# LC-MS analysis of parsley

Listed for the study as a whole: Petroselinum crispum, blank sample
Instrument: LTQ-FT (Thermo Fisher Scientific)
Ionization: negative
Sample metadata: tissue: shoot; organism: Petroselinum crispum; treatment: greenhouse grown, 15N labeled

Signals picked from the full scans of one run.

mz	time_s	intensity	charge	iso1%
719.2032	1990	2.1e5	1	27
501.1249	1996	2.1e5	1	17
423.1505	2013	1.1e6	1	15
847.3077	2013	1.3e5	1	31
525.2188	2018	2.0e5	1	20
393.1767	2032	1.5e5	1	14
533.2451	2042	1.6e5	1	19
477.1613	2046	2.8e5	1	17
431.1555	2049	1.9e6	1	16
863.3183	2049	1.3e5	1	38
481.2293	2075	1.0e5	1	19
527.2346	2077	3.8e5	1	19
931.4015	2077	1.4e5	1	37
449.1664	2079	4.8e5	1	17
405.1766	2079	4.6e5	1	15
899.3384	2079	3.4e5	1	36
657.2069	2079	1.0e5	1	22
1061.3353	2081	1.2e5	1	43
907.3077	2081	1.2e5	1	38
611.1612	2088	1.1e6	1	26
895.3073	2088	2.7e5	1	35
457.1354	2088	2.0e5	1	17
903.2762	2090	2.8e5	1	37
459.2086	2090	1.5e5	1	13
1057.3036	2093	2.9e5	1	47
148.3802	2093	1.2e5	-	-
923.3035	2095	1.4e5	1	40
813.3024	2100	6.6e5	1	32
965.2775	2100	1.3e5	1	38
445.1349	2102	4.1e6	1	18
891.2756	2102	2.8e6	1	39
148.3802	2102	1.5e5	-	-
297.0996	2102	1.0e5	3	30
881.3282	2104	4.4e5	1	32
731.2039	2104	4.3e5	1	28
285.0619	2108	1.9e5	1	9
481.1931	2108	1.1e5	-	-
793.3127	2110	5.5e5	1	34
393.1767	2114	6.5e5	1	13
367.1611	2114	3.6e5	1	12
413.1667	2114	2.9e5	1	14
633.2403	2114	1.1e5	1	25
449.1668	2117	1.3e5	1	17
539.2346	2121	1.1e5	1	21
299.0774	2137	4.3e5	1	10
599.1617	2139	3.2e5	1	25
433.2081	2141	2.8e5	1	16
687.2867	2141	1.8e5	1	32
623.2193	2143	2.5e5	1	25
717.1879	2146	3.7e5	1	30
417.1035	2148	6.1e6	1	15
835.2120	2148	2.0e6	1	31
741.2449	2148	4.4e5	1	26
323.1350	2148	3.9e5	1	10
139.0362	2148	2.3e5	-	-
208.5537	2148	1.4e5	-	-
208.5521	2148	1.0e5	2	15
935.2665	2157	1.0e5	1	42
609.1462	2165	1.5e5	1	27
595.1664	2171	4.2e5	1	25
457.1353	2178	1.9e5	1	17
805.3344	2184	1.2e5	1	29
379.1608	2186	1.2e6	1	14
425.1663	2186	8.2e5	1	14
673.2917	2186	5.6e5	1	26
293.1244	2186	2.9e5	1	9
503.2347	2186	2.7e5	1	17
863.3759	2189	1.8e5	1	34
523.2035	2191	1.6e5	1	20
521.1878	2202	2.2e5	1	19
505.1931	2204	1.8e5	1	21
459.1875	2206	1.3e5	1	20
609.1459	2207	1.1e6	1	27
935.2459	2207	6.2e5	1	40
457.1355	2207	2.9e5	1	18
785.2865	2210	1.0e6	1	34
507.2089	2210	1.9e5	1	22
965.2567	2210	1.2e5	1	44
326.0966	2213	2.7e5	-	-
833.3088	2213	2.5e5	1	39
783.2357	2213	2.0e5	1	29
325.5968	2213	1.7e5	-	-
371.0988	2213	1.4e5	1	17
843.3331	2215	1.8e5	1	34
751.2673	2215	1.7e5	1	28
705.2613	2217	3.2e5	1	31
651.1923	2220	1.0e7	1	31
977.2909	2220	3.2e6	1	46
325.0929	2220	2.6e6	1	12
217.0682	2220	4.0e5	3	31
769.2562	2220	3.3e5	1	38
325.6008	2220	2.3e5	2	30
325.7730	2220	1.1e5	3	38
809.3089	2222	5.8e5	1	34
371.0989	2222	1.5e5	-	-
483.2088	2224	4.7e5	1	17
813.2718	2230	2.5e5	1	34
965.2554	2231	8.7e5	1	45
787.3032	2231	1.3e5	1	35
487.1721	2234	2.3e5	1	21
639.1557	2236	1.9e6	1	27
685.1610	2236	8.9e5	1	26
1279.3215	2236	2.2e5	1	62
373.1506	2243	2.5e5	1	13
197.7202	2249	2.1e5	3	24
785.1929	2252	2.5e5	1	35
593.1504	2254	6.0e6	1	27
531.1722	2254	3.1e5	1	22
1187.3096	2254	2.2e5	1	55
296.5790	2254	1.3e5	2	23
296.5764	2254	1.1e5	2	29
1125.3300	2254	1.0e5	1	56
1025.3135	2256	1.9e5	1	44
1055.3619	2256	1.1e5	1	50
431.1561	2261	1.8e5	1	16
893.3656	2263	2.2e5	1	41
685.1619	2266	2.0e5	1	26
507.2081	2271	8.6e5	1	21
547.2609	2271	2.6e5	1	21
461.2028	2274	6.0e5	1	18
909.3606	2284	1.4e5	1	41
565.2498	2286	1.4e6	1	23
133.7166	2286	1.7e5	-	-
447.1504	2288	3.4e6	1	17
849.3014	2288	1.2e6	1	32
519.2448	2288	4.7e5	1	25
967.4017	2288	2.7e5	1	41
149.0521	2288	1.2e5	-	-
269.1035	2288	1.1e5	1	11
401.1450	2290	5.3e6	1	14
757.2552	2290	2.9e5	1	31
200.5743	2290	1.2e5	-	-
817.3134	2292	1.5e5	1	38
1097.2985	2297	6.1e5	1	48
695.1452	2302	2.9e6	1	30
651.1568	2302	4.3e5	1	25
829.2193	2302	2.0e5	1	36
231.7198	2302	1.1e5	-	-
509.2242	2304	6.0e5	1	19
463.2188	2304	3.2e5	1	19
583.2036	2304	2.7e5	1	24
1159.3731	2304	1.5e5	1	59
727.2452	2304	1.3e5	1	29
1213.3832	2305	1.2e5	1	62
1135.3731	2305	1.1e5	1	50
517.2292	2307	5.4e5	1	19
1021.2466	2307	1.5e5	1	43
563.2344	2309	8.2e5	1	22
789.3183	2309	3.2e5	1	31
843.3285	2311	5.6e5	1	37
765.3181	2311	5.1e5	1	32
485.2242	2311	4.9e5	1	17
439.2188	2311	4.0e5	1	16
459.1511	2311	2.1e5	1	18
361.0967	2311	1.1e5	-	-
785.2508	2316	1.1e5	1	32
361.0967	2318	1.4e5	1	13
325.0930	2320	1.2e6	1	12
651.1927	2320	8.7e5	1	29
1051.2561	2328	1.0e6	1	46
863.2981	2328	2.3e5	1	42
769.1982	2328	1.6e5	1	38
725.1559	2330	6.6e6	1	33
681.1673	2330	5.8e5	1	27
519.1148	2330	3.5e5	1	24
1451.3221	2330	2.9e5	1	67
241.7238	2330	2.6e5	3	30
759.2717	2330	2.1e5	1	33
362.5837	2330	1.4e5	2	32
362.5788	2330	1.2e5	2	38
1159.3378	2330	1.1e5	1	53
583.2035	2334	5.3e5	1	25
765.3184	2334	1.6e5	1	31
433.2080	2338	4.4e5	1	16
439.2187	2338	3.0e5	1	17
511.2399	2338	2.9e5	1	21
485.2242	2340	3.6e5	1	19
695.1463	2340	2.5e5	1	28
651.1571	2340	1.0e5	1	29
363.1663	2344	1.2e5	1	16
591.2872	2344	1.1e5	1	25
799.2070	2348	1.2e6	1	35
509.2241	2350	3.5e5	1	21
463.2188	2350	1.2e5	1	17
565.2505	2350	1.1e5	1	22
547.1672	2354	1.8e5	1	21
327.1087	2360	3.6e5	1	11
681.1671	2360	1.8e5	1	29
377.1818	2362	3.2e5	1	13
769.1977	2362	1.4e5	1	32
659.2921	2362	1.0e5	1	30
695.1449	2373	1.2e6	1	30
917.2025	2373	2.7e5	1	37
651.1565	2375	4.6e5	1	29
1081.3400	2377	2.8e5	1	51
221.0492	2377	1.5e5	1	6
607.2433	2379	1.5e5	1	25
431.1921	2381	1.1e6	1	18
385.1871	2381	1.0e5	1	19
893.4017	2383	2.6e5	1	42
